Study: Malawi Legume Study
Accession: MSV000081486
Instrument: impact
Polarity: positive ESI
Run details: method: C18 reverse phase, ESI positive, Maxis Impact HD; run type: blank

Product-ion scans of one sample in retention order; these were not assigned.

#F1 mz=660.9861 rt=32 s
mass: 660.9852, 608.3137, 566.6281, 565.3289, 518.4197, 485.3188, 424.8737, 372.7388, 289.9516, 237.1111
RelativeIntensity: 100, 51, 65, 52, 63, 51, 80, 55, 46, 52

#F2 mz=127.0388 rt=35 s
mass: 127.0392, 120.9822, 110.9750, 109.0279, 99.0455, 84.9597, 84.0417, 82.0641
RelativeIntensity: 100, 9, 5, 17, 7, 59, 8, 7

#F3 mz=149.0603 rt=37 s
mass: 149.0624, 142.0400, 141.1422, 139.0310, 130.0874, 126.0372, 120.9830, 102.9721, 87.0449, 84.9587
RelativeIntensity: 100, 6, 12, 12, 10, 9, 10, 12, 11, 7

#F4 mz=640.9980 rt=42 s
mass: 626.2751, 571.7614, 562.0353, 542.0224, 523.4171, 444.4202, 414.8219, 368.9614, 266.0626, 169.9870
RelativeIntensity: 84, 95, 82, 87, 82, 100, 82, 87, 89, 100

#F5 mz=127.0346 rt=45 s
mass: 124.0345, 120.9835, 109.0286, 102.9726, 101.0319, 86.9541, 84.9599, 84.0412, 82.0643
RelativeIntensity: 19, 36, 30, 34, 18, 12, 100, 50, 19

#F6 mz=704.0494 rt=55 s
mass: 645.0144, 644.0104, 639.2020, 622.0457, 602.0967, 602.0087, 460.4022, 455.8989, 366.1294, 364.9361
RelativeIntensity: 27, 100, 7, 6, 9, 7, 9, 7, 7, 9

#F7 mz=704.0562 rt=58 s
mass: 645.0126, 644.0170, 602.0272, 597.8455, 540.0280, 475.9797, 449.0273, 376.4097, 352.0424, 340.9152
RelativeIntensity: 26, 100, 20, 9, 10, 12, 10, 10, 9, 9

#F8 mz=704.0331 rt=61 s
mass: 685.0638, 645.0090, 644.0101, 643.9552, 602.0234, 461.8649, 459.3705, 397.0926, 309.8721, 221.9758
RelativeIntensity: 9, 15, 100, 8, 14, 8, 8, 9, 9, 8

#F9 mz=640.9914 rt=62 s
mass: 602.0354, 597.9651, 562.0092, 541.3771, 534.3931, 517.9676, 331.2315, 279.9398, 266.8819, 263.9944
RelativeIntensity: 100, 31, 31, 36, 43, 29, 43, 30, 30, 35

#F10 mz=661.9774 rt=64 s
mass: 659.9830, 622.0319, 597.5362, 477.9886, 413.9767, 393.9717, 392.9307, 331.9507, 290.0188, 215.0167
RelativeIntensity: 23, 100, 14, 10, 10, 13, 10, 12, 10, 11

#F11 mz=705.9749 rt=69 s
mass: 658.0027, 645.0176, 644.0121, 625.1544, 622.0516, 602.0087, 540.8452, 519.0652, 472.9096, 389.0132
RelativeIntensity: 11, 18, 100, 10, 14, 18, 9, 10, 11, 8

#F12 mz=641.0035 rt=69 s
mass: 637.9675, 603.0173, 602.0220, 538.3722, 528.8832, 455.9941, 452.7739, 306.1429, 296.9369, 294.9586
RelativeIntensity: 96, 92, 98, 77, 68, 74, 74, 100, 66, 55

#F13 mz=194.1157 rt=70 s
mass: 194.1189, 183.1224, 181.9862, 179.0316, 170.9717, 170.9199, 148.0647, 135.0458, 128.9856, 75.8874
RelativeIntensity: 100, 11, 9, 9, 18, 11, 9, 13, 8, 20

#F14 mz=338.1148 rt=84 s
mass: 299.0149, 296.9984, 292.0302, 262.3118, 247.0593, 220.9062, 213.0286, 191.0158, 125.0969, 81.0317
RelativeIntensity: 83, 69, 94, 100, 86, 77, 69, 83, 74, 74

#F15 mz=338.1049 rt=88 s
mass: 336.2318, 333.2365, 308.9195, 302.8934, 228.9548, 181.2334, 176.0420, 171.9904
RelativeIntensity: 54, 41, 72, 64, 56, 100, 49, 62

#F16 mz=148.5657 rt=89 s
mass: 143.0022, 137.0428, 124.0169, 122.0286, 102.9569, 84.9594
RelativeIntensity: 56, 100, 56, 44, 54, 82

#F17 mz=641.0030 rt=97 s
mass: 640.9978, 630.4993, 604.9964, 602.0193, 601.9775, 582.0147, 555.7189, 388.9268, 344.8915, 239.0291
RelativeIntensity: 100, 47, 63, 85, 56, 63, 55, 48, 60, 53

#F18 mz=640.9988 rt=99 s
mass: 640.9953, 623.9517, 602.0180, 538.0180, 512.8075, 432.4853, 393.9771, 389.6905, 300.9420, 268.9906
RelativeIntensity: 87, 26, 100, 29, 30, 24, 49, 26, 24, 37

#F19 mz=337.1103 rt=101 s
mass: 268.2971, 261.0836, 241.1598, 237.0849, 233.0921, 232.9739, 229.0821, 208.9623, 168.9286, 153.0444
RelativeIntensity: 62, 54, 48, 100, 46, 54, 50, 50, 40, 64

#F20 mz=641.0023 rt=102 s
mass: 622.0398, 621.9326, 602.0168, 591.5125, 461.9510, 440.1736, 425.9333, 372.4539, 233.0346, 224.9634
RelativeIntensity: 95, 93, 100, 73, 73, 78, 73, 73, 70, 83

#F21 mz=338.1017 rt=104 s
mass: 338.1059, 336.2582, 336.1273, 331.2296, 236.9230, 219.0151, 215.1638, 179.0226, 164.9872, 147.0017
RelativeIntensity: 100, 18, 18, 21, 17, 28, 27, 14, 16, 14

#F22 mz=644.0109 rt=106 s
mass: 644.0099, 641.5036, 641.0089, 603.0420, 602.0252, 594.0421, 456.0033, 440.4003, 263.9802, 204.9798
RelativeIntensity: 100, 3, 16, 3, 9, 3, 3, 3, 3, 3

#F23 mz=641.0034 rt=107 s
mass: 640.9981, 622.0364, 621.0520, 602.0355, 597.9477, 526.9489, 521.9963, 309.9536, 294.9417, 137.0111
RelativeIntensity: 100, 25, 23, 25, 28, 20, 31, 26, 20, 33

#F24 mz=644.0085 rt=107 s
mass: 644.0160, 642.2116, 641.0069, 622.0121, 602.0214, 517.9913, 392.9083, 219.0037, 162.9668, 147.9485
RelativeIntensity: 100, 6, 14, 6, 15, 5, 5, 4, 5, 5

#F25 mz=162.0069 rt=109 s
mass: 160.0717, 151.0669, 146.9196, 146.0635, 138.0332, 137.0559, 127.0308, 116.9658, 107.0853, 98.0142
RelativeIntensity: 70, 100, 39, 72, 42, 62, 41, 34, 39, 45

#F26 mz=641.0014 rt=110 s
mass: 641.0088, 602.0252, 576.8958, 537.5127, 514.9747, 387.0058, 367.4475, 335.9333, 281.1555, 278.9448
RelativeIntensity: 100, 57, 21, 19, 27, 18, 22, 18, 19, 23

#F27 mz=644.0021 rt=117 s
mass: 644.0094, 642.0083, 641.5053, 641.0101, 622.0364, 570.0664, 570.0101, 540.0006, 278.9117, 270.8934
RelativeIntensity: 100, 3, 4, 12, 2, 2, 3, 3, 2, 2

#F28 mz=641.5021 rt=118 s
mass: 641.5027, 617.9671, 602.0120, 569.4280, 535.0806, 489.9869, 477.8617, 396.9748, 349.4201, 245.9340
RelativeIntensity: 61, 30, 100, 33, 37, 29, 36, 36, 30, 38

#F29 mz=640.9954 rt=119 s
mass: 640.9995, 617.9974, 602.0338, 582.0132, 518.0029, 460.9753, 393.9622, 359.2566, 332.0663, 160.9850
RelativeIntensity: 100, 41, 76, 39, 37, 36, 32, 33, 55, 32

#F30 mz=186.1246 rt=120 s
mass: 181.1268, 181.0167, 180.0173, 163.1158, 145.1062, 127.0974, 121.0714, 105.0229, 102.9709, 75.0271
RelativeIntensity: 81, 12, 14, 100, 19, 25, 11, 15, 12, 18

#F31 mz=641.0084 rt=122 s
mass: 641.0114, 602.0192, 587.4484, 582.0101, 569.1547, 562.0102, 541.9384, 501.9898, 419.9608, 300.9119
RelativeIntensity: 77, 100, 26, 23, 26, 31, 23, 26, 31, 27

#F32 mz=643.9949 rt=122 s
mass: 641.0038, 613.7163, 603.0368, 602.0222, 583.0345, 546.4340, 516.0610, 416.9197, 186.9628, 91.8893
RelativeIntensity: 100, 38, 86, 58, 31, 32, 33, 32, 37, 34

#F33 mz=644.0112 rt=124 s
mass: 644.0099, 641.0070, 602.0148, 527.9476, 483.1755, 399.1747, 355.9014, 352.9489, 300.9070, 296.6920
RelativeIntensity: 100, 16, 13, 3, 4, 4, 4, 4, 4, 4

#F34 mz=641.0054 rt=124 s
mass: 641.0035, 635.9871, 602.0233, 593.0764, 578.9606, 541.9994, 411.9879, 394.0528, 391.1010, 284.0605
RelativeIntensity: 100, 18, 54, 17, 15, 19, 15, 15, 16, 16

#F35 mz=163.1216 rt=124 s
mass: 163.1182, 151.0686, 149.0613, 140.0512, 139.9839, 138.0505, 137.0599, 128.0490, 118.0213, 95.0093
RelativeIntensity: 44, 67, 66, 31, 88, 31, 100, 52, 41, 54

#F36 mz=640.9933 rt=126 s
mass: 602.0218, 525.9478, 517.4167, 480.0236, 430.5135, 413.9995, 388.4509, 325.1148, 315.0043, 212.9184
RelativeIntensity: 100, 26, 36, 30, 27, 33, 31, 32, 25, 26

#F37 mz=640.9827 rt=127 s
mass: 622.0227, 617.9646, 602.0307, 582.0175, 540.0132, 517.0889, 489.1031, 306.9714, 269.1100, 145.0057
RelativeIntensity: 68, 68, 100, 94, 56, 59, 65, 60, 52, 57

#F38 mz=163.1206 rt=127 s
mass: 160.0650, 149.0645, 140.9920, 140.1649, 139.9827, 128.0506, 107.0057, 104.0206, 95.0029, 86.1059
RelativeIntensity: 70, 100, 65, 60, 52, 65, 58, 57, 48, 62

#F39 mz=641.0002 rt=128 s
mass: 640.9992, 602.1239, 602.0342, 601.9736, 582.0261, 578.3909, 577.5415, 494.2897, 451.8809, 247.9359
RelativeIntensity: 100, 19, 92, 27, 20, 24, 23, 23, 23, 19

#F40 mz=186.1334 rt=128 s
mass: 186.1313, 182.1270, 181.9525, 181.1239, 181.0130, 163.1159, 145.1064, 139.0746, 135.0075, 84.9583
RelativeIntensity: 24, 10, 8, 92, 7, 100, 12, 8, 7, 11

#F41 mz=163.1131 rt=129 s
mass: 163.1118, 152.9924, 152.0610, 151.0635, 149.0608, 137.0549, 137.0386, 134.0297, 128.0459, 95.0062
RelativeIntensity: 38, 43, 33, 70, 51, 100, 34, 38, 50, 34

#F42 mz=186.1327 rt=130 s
mass: 186.1316, 181.1248, 169.0671, 163.1745, 163.1145, 145.1046, 128.9630, 98.9732, 93.0359, 75.0234
RelativeIntensity: 34, 78, 10, 10, 100, 23, 10, 9, 10, 13

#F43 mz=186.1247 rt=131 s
mass: 181.1258, 163.1163, 145.1024, 135.0803, 133.0249, 127.0471, 120.9793, 111.0499, 107.0513, 93.0363
RelativeIntensity: 69, 100, 49, 14, 14, 21, 16, 18, 13, 15

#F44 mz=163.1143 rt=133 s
mass: 163.1169, 149.0673, 140.0665, 139.9867, 138.0541, 137.0545, 128.0267, 97.9939, 95.0077, 79.0195
RelativeIntensity: 28, 83, 23, 25, 21, 100, 23, 23, 27, 35

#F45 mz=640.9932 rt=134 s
mass: 602.0226, 457.0073, 455.9878, 452.1414, 436.9822, 393.9676, 322.0365, 287.0310, 281.0705, 213.9631
RelativeIntensity: 100, 18, 20, 16, 16, 20, 18, 16, 17, 18

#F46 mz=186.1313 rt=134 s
mass: 186.1335, 183.1270, 181.1256, 164.1166, 163.1158, 145.1051, 127.0931, 127.0469, 93.0352, 75.0304
RelativeIntensity: 12, 10, 100, 20, 94, 20, 16, 8, 12, 9

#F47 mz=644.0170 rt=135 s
mass: 644.0096, 641.9825, 641.8875, 641.0005, 640.8696, 630.2091, 622.0468, 602.0154, 456.8477, 263.9823
RelativeIntensity: 100, 5, 4, 23, 4, 4, 5, 14, 6, 3

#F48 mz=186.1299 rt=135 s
mass: 186.1311, 182.1300, 181.9506, 181.1296, 164.1183, 163.1189, 145.1046, 127.1018, 93.0384, 75.0246
RelativeIntensity: 53, 32, 25, 100, 28, 70, 20, 29, 19, 35

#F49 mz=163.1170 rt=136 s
mass: 163.1137, 160.0540, 151.0641, 149.0643, 146.0579, 144.1815, 142.9868, 140.0539, 137.0584, 128.0499
RelativeIntensity: 51, 47, 46, 82, 53, 39, 35, 68, 100, 39

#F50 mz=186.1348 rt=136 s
mass: 182.1316, 181.1270, 163.1163, 145.1045, 145.0793, 140.0981, 121.0700, 93.0403, 79.0210, 75.0273
RelativeIntensity: 7, 57, 100, 18, 5, 6, 7, 9, 6, 8

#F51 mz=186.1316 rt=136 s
mass: 186.1311, 181.9459, 181.1265, 165.0668, 163.1159, 145.1065, 126.0536, 107.0511, 93.0354, 75.0248
RelativeIntensity: 32, 10, 67, 5, 100, 11, 7, 6, 11, 7

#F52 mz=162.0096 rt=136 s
mass: 151.0656, 140.0617, 139.9793, 137.0567, 134.0576, 128.0505, 118.0302, 114.0251, 81.0671, 75.0271
RelativeIntensity: 71, 100, 83, 96, 31, 32, 48, 33, 35, 34

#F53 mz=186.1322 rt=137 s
mass: 186.1313, 182.1284, 181.1271, 179.9628, 173.0565, 164.1050, 163.1157, 145.1052, 127.0932, 93.0365
RelativeIntensity: 36, 14, 69, 8, 9, 7, 100, 34, 8, 11

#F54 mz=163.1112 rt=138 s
mass: 161.0086, 160.0719, 160.0427, 149.0649, 140.0615, 137.0548, 131.0544, 128.0512, 127.0917, 116.9656
RelativeIntensity: 19, 8, 9, 26, 9, 100, 9, 16, 8, 15

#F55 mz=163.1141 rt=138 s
mass: 160.0669, 150.0659, 149.0609, 140.0603, 139.9827, 137.0571, 134.0104, 133.0354, 120.9840, 99.8940
RelativeIntensity: 22, 18, 67, 27, 40, 100, 19, 17, 20, 22

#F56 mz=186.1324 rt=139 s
mass: 186.1324, 181.1240, 181.0139, 164.1153, 163.1160, 145.1063, 139.0759, 127.0930, 95.0156, 93.0335
RelativeIntensity: 18, 100, 8, 8, 81, 9, 8, 13, 9, 12

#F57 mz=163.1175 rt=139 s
mass: 163.1149, 160.0675, 140.0597, 137.0606, 128.0509, 117.9725, 110.0385, 108.0302, 107.0131, 95.0075
RelativeIntensity: 54, 37, 52, 100, 29, 29, 37, 40, 35, 30

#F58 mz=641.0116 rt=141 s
mass: 602.0231, 575.4600, 538.0045, 502.0137, 391.2238, 339.9376, 292.8152, 287.9534, 272.8563, 204.9919
RelativeIntensity: 100, 51, 71, 38, 43, 38, 36, 31, 34, 36

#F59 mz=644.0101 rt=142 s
mass: 644.0092, 641.0073, 614.7987, 602.0275, 581.7433, 576.8185, 552.9791, 476.0151, 463.0018, 164.9402
RelativeIntensity: 100, 20, 3, 9, 3, 3, 3, 3, 3, 3

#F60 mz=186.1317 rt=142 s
mass: 186.1324, 182.1304, 181.1269, 163.1155, 145.1048, 132.9658, 130.0571, 126.0545, 113.0255, 107.0552
RelativeIntensity: 19, 11, 100, 79, 12, 9, 9, 12, 8, 9

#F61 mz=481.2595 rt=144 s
mass: 445.8038, 444.7445, 413.0533, 382.7775, 338.1218, 331.9559, 316.7391, 245.9340, 210.0179, 188.9789
RelativeIntensity: 86, 74, 74, 79, 86, 100, 76, 79, 71, 86

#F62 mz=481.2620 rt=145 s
mass: 481.2643, 449.4422, 439.4984, 341.1361, 308.9317, 299.8883, 276.9283, 237.1032, 183.0257, 102.0355
RelativeIntensity: 100, 12, 16, 10, 10, 10, 14, 9, 13, 9

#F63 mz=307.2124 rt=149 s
mass: 307.2130, 259.1429, 239.1115, 223.1188, 202.9250, 191.0949, 171.0145, 155.0206, 153.0021, 139.0287
RelativeIntensity: 100, 12, 29, 24, 8, 8, 41, 10, 20, 11

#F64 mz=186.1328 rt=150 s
mass: 186.1314, 181.1258, 164.1190, 163.1169, 145.1048, 127.0932, 93.0367, 89.0396, 79.0197, 75.0243
RelativeIntensity: 16, 80, 9, 100, 13, 10, 9, 5, 9, 8

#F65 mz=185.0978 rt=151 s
mass: 181.1248, 164.1239, 163.1155, 161.0141, 145.0995, 127.0942, 113.0289, 95.0131, 93.0357, 75.0252
RelativeIntensity: 61, 5, 100, 6, 6, 9, 5, 5, 10, 11

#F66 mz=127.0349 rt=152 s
mass: 102.9723, 93.0303, 84.9583
RelativeIntensity: 44, 45, 100

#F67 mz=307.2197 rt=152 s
mass: 255.0951, 247.0818, 226.1182, 226.0176, 224.0184, 215.0477, 171.0138, 155.0201, 153.0055, 87.0493
RelativeIntensity: 17, 15, 14, 16, 16, 16, 100, 36, 19, 17

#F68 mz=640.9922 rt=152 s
mass: 602.0211, 582.0142, 518.0010, 412.4897, 404.0677, 281.0657, 246.9243, 215.1055, 190.0516, 147.0030
RelativeIntensity: 100, 32, 24, 19, 22, 20, 28, 23, 21, 19

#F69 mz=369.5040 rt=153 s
mass: 367.1437, 360.0186, 356.9765, 349.0056, 348.0075, 339.0008, 331.0180, 247.0816, 202.7835, 81.0637
RelativeIntensity: 85, 72, 74, 80, 93, 70, 72, 100, 78, 89

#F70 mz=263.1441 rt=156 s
mass: 241.0904, 223.1055, 201.0994, 200.0991, 167.0551, 163.1173, 158.0572, 157.0156, 135.1197, 116.9606
RelativeIntensity: 15, 11, 16, 100, 39, 11, 11, 13, 13, 11

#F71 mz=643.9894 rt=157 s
mass: 641.0095, 622.0118, 602.0240, 475.7143, 455.9197, 339.0092, 323.0741, 307.0018, 247.0874, 166.0562
RelativeIntensity: 100, 22, 92, 23, 25, 29, 27, 23, 22, 20

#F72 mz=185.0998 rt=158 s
mass: 185.1001, 181.1266, 167.0285, 163.1152, 161.0575, 152.0453, 145.1019, 127.0971, 79.0199, 75.0257
RelativeIntensity: 5, 100, 6, 98, 9, 6, 18, 15, 9, 10

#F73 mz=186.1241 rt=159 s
mass: 182.1322, 181.1248, 164.1169, 163.1149, 145.1037, 135.0871, 127.0940, 93.0363, 83.0843, 75.0267
RelativeIntensity: 6, 80, 7, 100, 9, 8, 18, 12, 7, 9

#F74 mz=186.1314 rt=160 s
mass: 186.1309, 182.1287, 181.1267, 164.1184, 163.1150, 145.1048, 127.0927, 93.0365, 79.0190, 75.0262
RelativeIntensity: 11, 11, 77, 10, 100, 18, 10, 8, 6, 12

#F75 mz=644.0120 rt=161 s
mass: 644.0105, 641.5357, 641.0146, 602.0308, 507.1000, 455.0646, 436.9273, 407.1466, 296.9843, 275.0200
RelativeIntensity: 100, 5, 11, 17, 5, 5, 6, 6, 5, 7

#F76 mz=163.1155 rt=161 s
mass: 160.0710, 151.0729, 149.0668, 140.9861, 139.9825, 138.0515, 137.0551, 132.0454, 128.0567, 118.0242
RelativeIntensity: 29, 26, 100, 16, 19, 18, 76, 18, 35, 33

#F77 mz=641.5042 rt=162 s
mass: 641.5009, 603.0213, 602.0264, 436.8608, 432.1466, 373.1649, 353.9566, 312.9226, 278.0892, 137.0004
RelativeIntensity: 86, 36, 100, 32, 43, 42, 31, 34, 39, 31

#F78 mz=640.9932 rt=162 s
mass: 641.0007, 639.3373, 637.9816, 602.0148, 595.9184, 525.7675, 474.5456, 442.0815, 417.0759, 393.1204
RelativeIntensity: 100, 18, 15, 55, 21, 15, 15, 18, 20, 18

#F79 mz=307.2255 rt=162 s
mass: 239.1159, 224.1206, 223.1181, 173.0080, 172.0102, 171.0134, 156.0222, 155.0204, 153.0001, 121.0122
RelativeIntensity: 41, 13, 31, 12, 11, 100, 11, 34, 22, 22

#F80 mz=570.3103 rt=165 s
mass: 570.3120, 457.0095, 450.9325, 448.9980, 427.0818, 409.1656, 400.0504, 382.0082, 179.0860, 102.0924
RelativeIntensity: 100, 26, 26, 18, 21, 26, 22, 30, 17, 17

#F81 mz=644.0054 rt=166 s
mass: 644.0112, 641.5050, 641.0074, 602.0277, 591.3433, 524.4034, 449.9187, 371.9677, 356.0880, 332.9367
RelativeIntensity: 100, 5, 26, 15, 3, 5, 5, 4, 4, 5

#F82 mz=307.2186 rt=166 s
mass: 273.1217, 255.1460, 239.1191, 223.1215, 191.0332, 173.0132, 171.0135, 170.9790, 155.0181, 153.0048
RelativeIntensity: 11, 11, 26, 31, 12, 21, 100, 14, 20, 22

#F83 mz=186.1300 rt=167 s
mass: 186.1330, 182.1299, 181.1272, 164.1176, 163.1152, 145.1048, 127.0926, 93.0367, 79.0218, 75.0260
RelativeIntensity: 28, 11, 75, 11, 100, 11, 10, 10, 10, 6

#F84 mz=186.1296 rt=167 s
mass: 182.1292, 181.1266, 164.1135, 163.1159, 145.1041, 127.0926, 121.0705, 93.0366, 79.0212, 75.0253
RelativeIntensity: 10, 86, 5, 100, 19, 7, 3, 8, 5, 6

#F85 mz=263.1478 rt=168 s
mass: 251.0997, 241.0963, 236.7530, 202.1093, 200.0993, 172.9940, 172.0044, 158.0558, 156.9992, 118.1197
RelativeIntensity: 7, 13, 9, 7, 100, 13, 7, 13, 18, 7

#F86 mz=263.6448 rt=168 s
mass: 243.0954, 241.0950, 220.0268, 209.1046, 200.1010, 191.0844, 172.9921, 158.0539, 156.9983, 116.0071
RelativeIntensity: 11, 17, 6, 9, 100, 7, 10, 7, 13, 11

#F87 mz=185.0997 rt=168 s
mass: 181.1260, 171.0103, 163.1161, 145.1047, 127.0923, 117.0588, 107.0516, 93.0342, 79.0190, 75.0200
RelativeIntensity: 60, 5, 100, 18, 8, 4, 4, 17, 4, 4

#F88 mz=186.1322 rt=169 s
mass: 186.1296, 181.1263, 164.1153, 163.1161, 145.1023, 127.0947, 107.0538, 95.0148, 93.0352, 75.0240
RelativeIntensity: 20, 85, 15, 100, 12, 9, 18, 7, 13, 11

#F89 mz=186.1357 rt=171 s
mass: 182.1256, 181.1262, 164.1163, 163.1163, 145.1070, 107.0524, 95.0147, 93.0367, 79.0196, 75.0244
RelativeIntensity: 6, 69, 11, 100, 13, 4, 4, 7, 9, 5

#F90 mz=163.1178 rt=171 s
mass: 163.1156, 151.0479, 149.0632, 145.1005, 140.0572, 138.0565, 137.0570, 128.0507, 95.0111, 84.9618
RelativeIntensity: 63, 20, 99, 24, 36, 29, 100, 44, 20, 23

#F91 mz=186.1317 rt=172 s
mass: 186.1302, 182.1306, 181.1252, 164.1184, 163.1148, 145.1054, 127.0955, 93.0349, 79.0200, 75.0242
RelativeIntensity: 35, 11, 61, 12, 100, 15, 11, 7, 6, 11

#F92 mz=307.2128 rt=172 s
mass: 307.2117, 240.1157, 239.1145, 223.1167, 173.0149, 172.0187, 171.0145, 155.0183, 139.0230, 137.0078
RelativeIntensity: 100, 7, 13, 13, 12, 20, 94, 15, 7, 18

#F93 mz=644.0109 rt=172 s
mass: 644.0135, 640.9916, 622.0233, 602.0230, 582.0138, 556.4622, 529.7408, 497.0555, 481.0285, 311.9564
RelativeIntensity: 100, 19, 13, 22, 9, 11, 13, 10, 9, 10

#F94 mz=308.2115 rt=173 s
mass: 308.2135, 239.1186, 223.1193, 173.0126, 172.0185, 171.0158, 155.0204, 153.0024, 152.9779, 137.0076
RelativeIntensity: 45, 22, 54, 19, 21, 100, 36, 19, 13, 13

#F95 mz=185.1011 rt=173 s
mass: 181.1255, 181.0986, 163.1152, 145.1036, 127.0940, 111.0469, 107.0509, 95.0163, 93.0307, 75.0245
RelativeIntensity: 96, 6, 100, 18, 12, 6, 8, 6, 7, 12

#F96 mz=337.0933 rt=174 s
mass: 335.2103, 313.1373, 291.0960, 290.9066, 266.8743, 223.0217, 213.0601, 200.1018, 171.9687, 169.0243
RelativeIntensity: 100, 64, 66, 59, 66, 60, 59, 70, 70, 68

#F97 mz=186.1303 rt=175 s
mass: 186.1314, 181.1256, 164.1169, 163.1153, 145.1068, 127.0945, 107.0509, 93.0350, 79.0195, 75.0239
RelativeIntensity: 28, 59, 13, 100, 9, 9, 6, 9, 6, 5

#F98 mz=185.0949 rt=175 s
mass: 185.0979, 181.1257, 163.1158, 145.1039, 127.0930, 107.0529, 93.0364, 79.0206, 75.0253
RelativeIntensity: 4, 85, 100, 12, 11, 7, 9, 7, 10

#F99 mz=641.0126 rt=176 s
mass: 641.0087, 636.4222, 603.0188, 602.6593, 602.0346, 574.4299, 560.6987, 385.3658, 308.9969, 123.0778
RelativeIntensity: 100, 37, 60, 43, 46, 51, 43, 39, 33, 34

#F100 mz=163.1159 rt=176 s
mass: 163.1181, 160.0700, 151.0692, 149.0646, 140.0591, 137.0552, 137.0246, 128.0505, 111.0274, 95.0073
RelativeIntensity: 33, 38, 45, 45, 12, 100, 9, 20, 10, 9

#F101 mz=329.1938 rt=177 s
mass: 329.1925, 308.2098, 307.2136, 307.1796, 265.0704, 230.7888, 223.1196, 186.0583, 171.0128, 137.0091
RelativeIntensity: 100, 22, 58, 13, 14, 12, 12, 11, 68, 16

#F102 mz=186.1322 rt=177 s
mass: 186.1307, 182.1267, 181.1269, 164.1176, 163.1156, 145.1060, 127.0952, 121.0689, 93.0365, 75.0251
RelativeIntensity: 35, 11, 73, 16, 100, 15, 5, 5, 10, 5

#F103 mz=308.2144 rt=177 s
mass: 308.2137, 241.1179, 239.1138, 223.1157, 172.0158, 171.0134, 155.0212, 153.0033, 137.0079, 121.0139
RelativeIntensity: 23, 8, 14, 19, 31, 100, 31, 28, 16, 9

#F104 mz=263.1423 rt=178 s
mass: 230.0840, 201.1013, 200.0993, 199.0985, 192.0974, 168.0553, 158.0548, 124.0022, 119.0026, 95.0136
RelativeIntensity: 8, 18, 100, 8, 10, 10, 24, 12, 7, 9

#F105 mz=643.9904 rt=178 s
mass: 641.5037, 641.3507, 641.2234, 641.0029, 637.9097, 602.0275, 582.0077, 343.1649, 330.9269, 195.0422
RelativeIntensity: 100, 91, 73, 92, 39, 100, 40, 46, 37, 33

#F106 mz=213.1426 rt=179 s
mass: 213.1424, 209.0340, 195.1284, 171.1022, 149.0533, 148.9861, 145.0427, 129.0485, 116.0121, 81.0368
RelativeIntensity: 100, 7, 21, 9, 10, 10, 10, 16, 9, 7

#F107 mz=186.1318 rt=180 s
mass: 186.1318, 182.1284, 181.1260, 164.1170, 163.1150, 145.1047, 127.0934, 107.0513, 93.0359, 75.0253
RelativeIntensity: 30, 10, 80, 15, 100, 19, 8, 9, 9, 9

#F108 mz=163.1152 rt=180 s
mass: 160.0716, 151.0753, 137.0565, 134.9790, 128.0540, 122.0849, 119.0491, 118.0251, 107.0189, 93.0130
RelativeIntensity: 82, 28, 100, 22, 41, 20, 23, 30, 19, 20

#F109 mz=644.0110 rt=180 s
mass: 644.0115, 641.3218, 641.0038, 602.0223, 601.9744, 596.9500, 319.0068, 291.0941, 203.1180, 187.0338
RelativeIntensity: 100, 5, 13, 18, 6, 5, 5, 5, 6, 5

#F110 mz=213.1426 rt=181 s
mass: 213.1415, 191.0976, 191.0773, 145.0417, 143.9971, 133.0326, 133.0119, 129.0499, 127.0326, 95.0830
RelativeIntensity: 100, 5, 5, 15, 7, 4, 4, 8, 4, 4

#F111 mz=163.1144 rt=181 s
mass: 163.1146, 160.0729, 149.0660, 146.0653, 140.0615, 139.9838, 138.0560, 137.0545, 107.0171, 95.0072
RelativeIntensity: 61, 81, 72, 21, 54, 19, 37, 100, 30, 18

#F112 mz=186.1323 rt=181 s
mass: 186.1324, 182.1291, 181.1254, 164.1171, 163.1157, 145.1046, 127.0959, 107.0531, 93.0365, 75.0253
RelativeIntensity: 24, 7, 69, 11, 100, 17, 16, 9, 8, 10

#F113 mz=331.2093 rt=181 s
mass: 331.2093, 329.1912, 307.2138, 241.0960, 239.1117, 211.1043, 171.0159, 155.0201, 153.0062, 149.0573
RelativeIntensity: 100, 18, 38, 6, 11, 6, 26, 9, 14, 19

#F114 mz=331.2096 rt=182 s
mass: 331.2097, 329.1935, 308.2225, 307.2147, 255.1722, 225.1198, 223.1151, 171.0137, 153.0035, 149.0589
RelativeIntensity: 100, 17, 11, 22, 6, 5, 7, 15, 8, 26

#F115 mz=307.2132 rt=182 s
mass: 307.2110, 240.1175, 239.1117, 223.1194, 171.0152, 157.0166, 155.0194, 153.0039, 137.0092, 121.0156
RelativeIntensity: 100, 13, 28, 24, 93, 10, 43, 13, 22, 10

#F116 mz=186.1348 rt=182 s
mass: 186.1315, 182.1270, 181.1258, 164.1156, 163.1157, 145.1067, 127.0948, 121.0671, 95.0158, 79.0199
RelativeIntensity: 20, 12, 81, 12, 100, 17, 7, 5, 5, 5

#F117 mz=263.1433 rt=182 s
mass: 241.0911, 209.1044, 200.1006, 191.0966, 173.0033, 167.0567, 158.0542, 125.0118, 124.0026, 116.0069
RelativeIntensity: 13, 13, 100, 10, 7, 13, 12, 19, 10, 13

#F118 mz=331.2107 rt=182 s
mass: 331.2097, 329.1912, 308.2170, 307.2074, 223.1176, 171.0132, 155.0188, 153.0038, 149.0576, 137.0099
RelativeIntensity: 100, 9, 10, 19, 12, 17, 10, 5, 6, 7
